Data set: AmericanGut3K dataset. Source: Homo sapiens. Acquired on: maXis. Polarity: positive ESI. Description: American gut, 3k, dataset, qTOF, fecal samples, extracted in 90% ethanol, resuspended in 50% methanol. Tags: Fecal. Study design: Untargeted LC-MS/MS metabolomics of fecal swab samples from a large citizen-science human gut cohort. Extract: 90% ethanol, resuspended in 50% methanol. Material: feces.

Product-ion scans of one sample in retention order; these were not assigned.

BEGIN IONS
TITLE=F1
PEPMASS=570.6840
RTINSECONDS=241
80.0579 9
87.0466 14
89.0618 63
102.0682 9
114.8915 7
124.0807 10
131.0782 7
133.0873 100
144.0796 24
146.0957 18
155.1001 15
166.0931 26
175.0754 8
175.0968 8
177.1140 46
178.1213 10
188.1038 14
199.1266 16
215.1295 24
221.1369 18
232.1280 7
233.1285 9
239.1228 8
243.1506 7
259.1643 8
265.1670 11
274.1835 8
283.1784 12
287.1686 14
298.1681 11
353.2165 7
481.2669 8
525.2813 6
563.0042 8
563.3375 7
568.3281 9
END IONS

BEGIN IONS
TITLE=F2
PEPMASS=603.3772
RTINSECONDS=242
87.0435 3
89.0612 4
125.1023 3
133.0880 13
133.9691 2
144.0772 2
155.1054 3
166.0940 2
177.1117 6
188.1109 4
197.1157 6
215.1286 100
216.1325 8
217.1320 4
235.8005 2
241.1356 2
254.0941 3
259.1508 9
260.1542 3
303.1824 16
304.1888 2
347.2034 8
348.2036 2
419.2246 3
567.3342 8
568.3402 5
585.3528 13
586.3372 3
594.3536 2
594.6779 3
599.6978 3
600.0265 6
600.3507 3
601.3327 22
601.6761 10
603.3781 18
END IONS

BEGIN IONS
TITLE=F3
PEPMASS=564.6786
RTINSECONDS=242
80.0587 11
89.0619 57
90.0649 5
91.0803 6
97.0685 7
102.0695 28
103.0429 8
111.0703 6
116.0672 5
117.0932 5
124.0837 32
131.0747 19
133.0874 100
139.0907 5
146.0969 12
155.0992 13
166.0881 7
168.1159 5
175.1053 5
177.1146 83
184.1025 5
188.1119 7
199.1191 11
206.1197 7
221.1397 22
232.1263 6
236.1483 7
238.1727 7
251.0154 5
252.1711 6
254.1420 5
265.1680 11
273.2290 6
287.1645 5
309.1877 8
561.3073 6
END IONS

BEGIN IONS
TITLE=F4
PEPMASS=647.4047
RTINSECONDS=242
89.0614 8
113.0648 1
115.0749 1
125.0993 3
133.0888 6
135.0834 1
175.0959 1
177.1136 4
189.1146 2
197.1182 8
215.1286 100
216.1336 7
217.1319 2
221.1405 2
241.1466 1
243.1538 1
259.1544 13
260.1591 3
285.1691 1
303.1809 13
304.1859 1
329.1966 1
347.2086 5
373.2269 2
391.2402 1
435.2663 2
463.2509 1
479.2797 1
529.3271 1
611.3661 12
612.3672 4
613.3698 2
629.3726 13
630.3793 6
631.3578 1
647.4036 16
END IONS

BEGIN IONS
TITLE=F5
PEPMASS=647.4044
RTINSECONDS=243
89.0617 9
125.0959 2
133.0871 10
135.0820 3
171.1022 3
175.0975 3
196.1843 2
197.1208 7
198.1207 3
215.1292 100
216.1309 20
217.1342 5
221.1378 3
241.1443 6
242.1496 2
259.1560 19
260.1572 3
286.1697 2
301.1646 2
303.1795 11
304.1750 2
347.2056 9
373.2178 2
391.2424 3
392.2465 2
436.2605 2
459.2797 2
463.2493 3
481.2659 2
523.3111 2
611.3654 9
612.3648 2
629.3693 18
630.3809 9
631.3667 3
647.4060 39
END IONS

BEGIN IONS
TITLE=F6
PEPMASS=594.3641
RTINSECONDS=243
80.0559 9
87.0450 33
89.0621 87
103.0408 21
117.0945 24
124.0706 9
131.0701 12
133.0885 100
144.0796 19
146.0927 43
155.1009 58
164.1090 12
168.1012 11
177.1123 81
188.1054 19
190.1197 9
199.1272 48
212.1354 18
221.1409 36
228.8012 9
232.1290 19
243.1501 22
256.1633 11
269.1183 10
279.8179 10
295.1373 10
301.8376 11
309.1770 12
336.8736 11
342.1995 9
353.2145 10
451.2346 10
498.0717 9
591.8554 10
592.7102 10
594.3655 9
END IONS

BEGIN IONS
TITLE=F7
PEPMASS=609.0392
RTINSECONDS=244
80.0581 29
87.0463 26
89.0622 100
102.0726 24
113.0632 12
117.0871 9
124.0670 8
124.0834 31
131.0715 16
133.0888 99
134.0915 14
142.0916 8
144.0772 11
146.0939 20
155.1021 36
166.0910 23
168.1093 10
175.0974 14
177.1123 79
188.1026 13
189.1070 10
199.1313 16
221.1389 24
243.1541 13
254.1431 12
263.1504 11
265.1587 15
276.1498 13
286.1746 8
301.1975 11
302.6798 8
323.8458 8
329.1745 10
441.2653 12
595.3248 9
607.3306 36
END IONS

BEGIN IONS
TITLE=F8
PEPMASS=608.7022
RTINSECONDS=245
80.0359 8
89.0616 44
102.0715 8
105.0374 8
111.0748 8
117.0929 9
131.0741 11
133.0878 100
146.0936 10
155.1006 31
156.1016 8
164.1092 14
166.0847 8
168.1129 9
177.1140 73
185.7823 10
195.0945 8
195.1195 8
198.1540 8
199.1300 31
200.1274 7
221.1434 41
243.1543 8
265.1652 15
285.8467 7
287.1804 12
310.8261 8
353.1887 9
366.2041 8
403.2369 9
433.2679 8
561.2119 8
563.3456 8
585.3600 9
606.0051 14
606.3334 16
END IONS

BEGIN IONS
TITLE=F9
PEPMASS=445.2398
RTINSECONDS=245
89.0620 7
102.0717 7
115.0691 7
129.0708 7
133.1002 7
134.0907 12
151.9923 5
158.1101 8
183.1200 5
190.1266 5
199.1210 6
212.0360 5
214.9671 5
221.1395 6
247.1133 7
247.1694 7
259.1094 8
265.1796 5
267.1598 9
270.7219 5
287.9469 6
304.8408 7
321.1777 8
326.9774 7
327.1308 8
341.0064 6
366.1728 5
369.9717 5
380.0960 7
388.0662 6
403.1903 6
405.0219 6
423.1255 5
424.2353 9
443.2092 8
445.2401 100
END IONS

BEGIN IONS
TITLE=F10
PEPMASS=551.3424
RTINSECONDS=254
89.0623 5
119.0887 5
124.0802 4
133.0909 7
146.1003 3
155.0991 3
169.1279 3
177.1112 7
187.1024 3
191.1014 3
199.1331 100
200.1362 12
221.1358 3
225.1537 5
229.1321 3
240.1696 3
243.1453 3
245.1642 3
291.0763 3
316.7033 3
321.1980 3
332.1996 4
415.1991 4
416.2603 3
452.7828 3
476.1661 3
484.5502 3
524.7730 3
526.2800 3
531.5022 3
537.9949 3
543.3351 3
546.8352 4
547.3212 3
548.3140 19
549.3087 11
END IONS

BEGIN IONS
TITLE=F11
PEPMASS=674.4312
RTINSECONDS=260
89.0639 11
103.0441 7
109.1031 6
133.0879 26
150.1221 6
177.1187 25
185.1185 5
185.1356 6
188.1055 8
191.0444 5
199.1353 100
200.1379 13
210.1140 7
215.1298 11
221.1397 8
251.1983 5
265.1736 6
267.1548 7
309.1682 6
331.2058 7
338.8518 11
353.2100 8
370.7215 7
392.2520 6
417.2304 8
467.8013 6
476.2408 6
523.2812 7
557.3898 6
584.9673 6
588.1327 6
632.3533 6
639.3984 24
644.1445 8
659.3604 6
674.4234 76
END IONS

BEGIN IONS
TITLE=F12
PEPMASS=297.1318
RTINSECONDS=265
95.0870 9
133.1021 4
153.0884 4
167.8253 6
173.1347 6
175.0903 3
177.0180 3
195.1143 3
200.1003 6
209.1156 4
215.1334 8
216.0750 4
228.7507 5
229.9689 3
254.9099 4
262.1937 5
278.1016 3
279.2186 4
294.0512 4
295.1107 3
295.1497 20
297.1325 100
END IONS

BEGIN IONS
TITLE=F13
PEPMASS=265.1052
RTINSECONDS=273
115.1108 35
125.1012 43
154.0664 54
195.1420 39
201.0084 30
222.0999 39
224.0934 33
253.0584 100
263.2327 59
END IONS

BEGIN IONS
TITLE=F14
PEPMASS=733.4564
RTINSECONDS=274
80.0569 7
87.0472 6
89.0598 22
117.0859 7
143.1081 100
144.0792 6
177.1176 18
213.1528 8
225.1524 7
226.0152 6
257.1315 7
258.1929 6
260.9485 6
265.1674 10
270.1420 8
276.1817 7
305.1557 6
319.2230 19
352.2499 7
353.2087 8
389.2497 11
395.1331 7
399.2150 8
416.1189 7
438.3023 6
519.1819 6
534.6184 10
553.0419 6
553.2397 11
556.3165 7
593.8311 7
647.3781 6
660.2366 6
691.2174 7
731.3646 10
733.4518 11
END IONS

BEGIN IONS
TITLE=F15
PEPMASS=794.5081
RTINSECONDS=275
87.0478 17
133.0854 22
143.1088 99
167.1457 12
171.1409 9
265.1723 11
267.2111 9
287.2398 9
293.0832 9
309.2145 11
311.1444 11
320.1891 11
369.2358 11
385.0930 13
405.2255 13
410.9922 9
415.1664 10
449.2807 14
537.3091 12
593.3264 10
607.8738 11
612.4615 9
614.2520 9
615.6929 12
646.0682 10
674.5328 11
683.3317 9
733.3033 9
733.9740 10
755.4031 9
758.5724 12
762.0818 9
764.4623 9
774.1333 12
777.4797 12
794.5110 100
END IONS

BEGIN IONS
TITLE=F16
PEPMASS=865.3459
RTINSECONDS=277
81.0379 10
107.0854 6
163.0943 6
187.1075 8
193.0519 12
222.1411 7
269.1057 6
301.2143 7
315.1887 6
337.1595 6
353.7130 6
407.0691 6
409.2372 9
423.1982 6
426.2162 7
429.1141 16
493.9010 10
528.6567 9
533.1512 6
572.6544 9
577.1800 6
581.3258 6
614.3774 12
655.2962 9
720.3263 6
746.8487 7
756.1597 7
786.4274 8
789.3507 6
820.4514 9
849.2988 9
850.4827 6
861.4105 6
863.4276 10
863.5250 8
865.3469 100
END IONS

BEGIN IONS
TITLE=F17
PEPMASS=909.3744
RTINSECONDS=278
90.0649 7
125.0964 7
160.0871 6
178.1207 8
262.9280 9
269.1126 7
291.1142 7
315.0441 7
357.0052 6
369.1824 6
379.1727 7
386.1504 8
392.1205 6
420.2382 8
428.9045 7
430.1240 6
449.1572 14
463.1960 7
602.7168 7
615.1957 6
662.3137 9
683.0600 7
732.1547 7
765.4413 8
766.7068 7
791.7018 7
803.2963 8
832.7889 7
859.3488 9
869.7294 9
879.2283 9
888.3773 7
905.4317 11
906.4019 11
907.5302 10
909.3644 100
END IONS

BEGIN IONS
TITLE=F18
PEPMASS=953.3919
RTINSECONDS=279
149.1359 12
150.0298 7
171.1375 8
194.1269 8
215.0360 8
220.0258 7
237.0794 18
251.1936 7
321.3695 7
323.0546 7
329.1487 9
374.2375 8
429.1250 16
430.1195 23
451.2408 7
453.2186 8
470.7388 8
527.2307 7
538.0585 9
565.3378 9
573.1716 7
623.0466 8
694.8340 8
698.2515 10
732.2927 8
785.0411 9
806.1155 9
917.6499 10
933.0439 9
949.4589 14
950.1352 7
950.2574 8
950.8322 8
951.2335 7
951.5059 10
953.4057 100
END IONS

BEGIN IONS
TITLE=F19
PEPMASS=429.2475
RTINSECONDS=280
93.0734 6
121.0989 7
122.0744 5
133.1036 5
147.1220 5
172.1447 5
217.0451 5
237.1105 5
259.1661 5
273.9142 7
288.9371 5
342.9881 5
351.1913 8
365.9674 7
371.2370 4
393.1714 5
399.0097 10
406.1367 7
422.1833 8
427.2268 5
429.2464 100
END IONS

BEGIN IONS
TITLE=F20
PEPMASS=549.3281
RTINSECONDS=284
80.0574 11
89.0614 6
93.0713 8
111.0435 8
124.0841 8
133.0879 22
137.0924 7
139.1174 6
140.1151 8
160.0893 8
161.1331 7
166.0906 7
171.1406 12
173.0820 7
174.0769 10
177.1152 7
181.0356 7
194.1275 10
199.1278 18
210.1137 10
234.1276 9
237.1237 11
274.1451 8
276.0199 7
278.0111 7
285.1224 8
310.2320 9
327.1984 12
364.2348 8
401.1148 9
497.8105 7
521.6623 9
525.7988 9
531.3196 7
547.3495 58
549.3275 100
END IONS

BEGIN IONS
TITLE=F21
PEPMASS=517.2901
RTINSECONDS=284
89.0671 7
109.0635 5
124.0795 6
133.1019 5
155.0978 5
171.1347 4
181.0689 4
193.0845 3
210.1203 3
215.1284 4
219.1274 4
220.9723 3
235.1356 3
250.1256 4
293.0592 3
298.1648 4
306.1576 3
333.2112 3
381.1962 3
443.1237 6
443.2303 4
450.6751 4
455.2555 4
455.8056 4
457.2277 4
460.3461 3
481.2689 3
491.0591 3
493.2054 4
494.1122 4
497.1491 4
512.2913 3
514.2476 5
514.3004 5
515.2389 4
517.2974 100
END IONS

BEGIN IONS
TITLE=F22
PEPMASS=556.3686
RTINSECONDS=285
89.0623 12
99.0451 5
124.0804 12
133.0871 20
146.0575 6
147.0458 12
153.0418 6
155.0475 6
159.0074 6
169.1247 100
170.1246 17
175.1373 16
177.1128 18
202.1451 5
209.0463 5
210.1147 7
212.1363 7
213.1488 6
225.1880 7
311.0392 6
321.1164 6
345.2391 6
347.0019 7
347.1962 7
349.2544 7
363.2099 7
385.1138 6
393.1931 6
401.1525 6
433.2818 6
443.0994 6
480.1298 6
539.3500 36
540.3438 13
541.3940 14
556.3696 57
END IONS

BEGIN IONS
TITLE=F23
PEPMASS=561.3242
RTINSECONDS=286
81.0733 4
89.0624 10
121.0644 3
124.0798 5
134.0982 3
143.0627 4
155.1478 3
157.1248 4
169.1226 5
171.1192 3
175.1379 6
177.1130 11
179.1049 3
180.9171 3
199.1263 8
208.0542 3
220.1815 4
239.1225 4
254.1440 4
265.1668 3
278.1729 4
299.2025 6
319.1328 3
323.1672 3
416.8198 4
459.2883 3
466.4615 5
471.2506 5
493.2566 4
495.0700 3
497.0279 5
506.5980 5
553.3816 4
558.4277 14
559.4255 5
561.3248 100
END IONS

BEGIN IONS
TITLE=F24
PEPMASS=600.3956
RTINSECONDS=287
109.1052 5
125.1004 6
129.0575 7
133.0871 25
146.0988 5
169.1239 100
170.1281 5
171.0811 4
178.0579 4
197.1611 4
198.9793 4
199.0978 4
221.1365 5
225.1860 5
254.9960 5
289.1449 4
295.1028 4
303.1184 4
405.1817 5
453.2721 5
463.2415 5
479.2242 5
481.2748 4
499.2086 5
501.1145 5
527.2415 6
537.6676 4
539.2481 6
542.2823 4
553.0066 4
565.3214 4
583.3699 16
584.3664 7
597.2794 9
598.3392 5
600.3917 53
END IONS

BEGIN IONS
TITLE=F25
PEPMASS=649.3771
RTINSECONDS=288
89.0610 3
103.0416 3
121.1053 2
128.9738 3
131.0795 3
133.0850 8
155.0987 3
157.0845 2
165.0887 3
177.1158 7
183.1365 4
192.0259 3
217.1104 3
254.1139 2
265.0745 3
269.2231 3
337.1816 3
441.1819 3
508.2852 4
528.2626 4
539.7993 3
542.3177 2
569.3078 3
591.2630 4
593.3235 3
596.3221 3
599.9635 3
612.2278 3
629.4008 3
644.3496 4
646.3764 3
646.9988 2
647.3062 5
647.3561 7
647.4064 4
649.3766 100
END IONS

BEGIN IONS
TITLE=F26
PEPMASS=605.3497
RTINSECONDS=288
89.0623 17
116.0089 7
119.1038 5
119.8488 4
128.0604 4
132.8685 5
144.0962 4
153.0949 6
157.1020 4
170.1233 5
177.1151 5
185.7796 5
188.1059 5
199.1262 4
227.1494 7
232.1364 4
239.1460 5
287.1700 5
327.1273 5
369.1627 5
393.1866 4
419.2556 5
471.0714 4
486.2394 5
489.2086 7
519.0780 4
527.2485 5
542.2672 5
549.2343 6
565.8080 8
594.7526 5
598.9899 6
602.6514 5
602.8038 4
603.3306 4
605.3489 100
END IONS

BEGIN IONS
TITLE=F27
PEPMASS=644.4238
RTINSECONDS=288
89.0571 13
103.0715 8
107.0723 7
125.1001 7
133.0910 11
139.1067 6
143.0953 9
146.0426 9
169.0918 8
169.1235 100
170.1250 6
171.0030 8
181.0065 6
185.0956 7
221.1422 16
227.1531 8
309.1913 8
392.6860 6
433.2797 6
444.1576 7
462.3286 6
463.2731 6
473.7920 7
506.1427 7
510.9280 7
528.3286 7
570.3258 8
571.2233 7
585.2504 8
593.1870 8
601.0295 7
605.1644 7
609.0269 7
627.3920 35
628.3953 7
644.4266 56
END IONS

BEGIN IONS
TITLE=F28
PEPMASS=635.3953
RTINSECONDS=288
89.0624 17
99.9883 7
111.0759 10
133.0876 15
134.0946 9
157.1247 30
168.1061 13
177.1147 8
178.1025 8
219.0983 8
227.1631 12
227.8783 7
306.1744 9
313.1570 7
330.9388 14
339.1891 7
344.2113 8
454.2859 15
458.2545 8
463.2855 11
490.6885 10
506.1294 10
548.9518 9
561.3557 9
566.2958 9
589.2928 8
596.9386 8
601.0837 8
601.3964 7
609.9644 15
615.5180 9
632.4241 15
633.2543 14
633.3387 17
633.3998 12
635.3965 100
END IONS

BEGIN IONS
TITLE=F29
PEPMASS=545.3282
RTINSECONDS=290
116.0777 7
117.0945 7
135.1115 7
166.0895 9
171.1391 7
173.1269 8
179.0495 8
179.1102 7
196.1107 7
199.1283 9
204.8906 7
206.1138 9
209.0996 12
235.0941 9
243.1646 9
245.1635 9
247.1746 8
287.1595 7
306.1587 10
329.2069 7
333.1954 8
354.9983 8
369.1006 9
425.2038 7
427.2210 10
437.2481 10
446.9744 7
455.0381 7
476.3058 7
507.3558 7
539.2531 9
542.2518 13
542.3894 13
543.2775 28
543.4071 11
545.3253 100
END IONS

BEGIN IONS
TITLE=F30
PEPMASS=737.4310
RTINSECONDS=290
133.1001 9
141.0879 6
149.0195 8
159.1160 8
167.1458 6
176.9782 6
177.1101 6
188.1469 7
219.1178 6
220.0250 7
251.0825 6
332.9332 6
372.7048 8
377.2146 6
379.2440 7
392.2458 6
448.8937 7
497.2787 8
510.0445 6
554.3289 8
555.1696 7
557.7083 11
559.2938 7
563.3017 8
571.0114 6
598.3058 6
614.3691 6
615.3488 8
637.4355 11
641.3179 11
667.7230 9
674.9254 7
734.5035 19
735.2232 9
735.3491 13
737.4296 100
END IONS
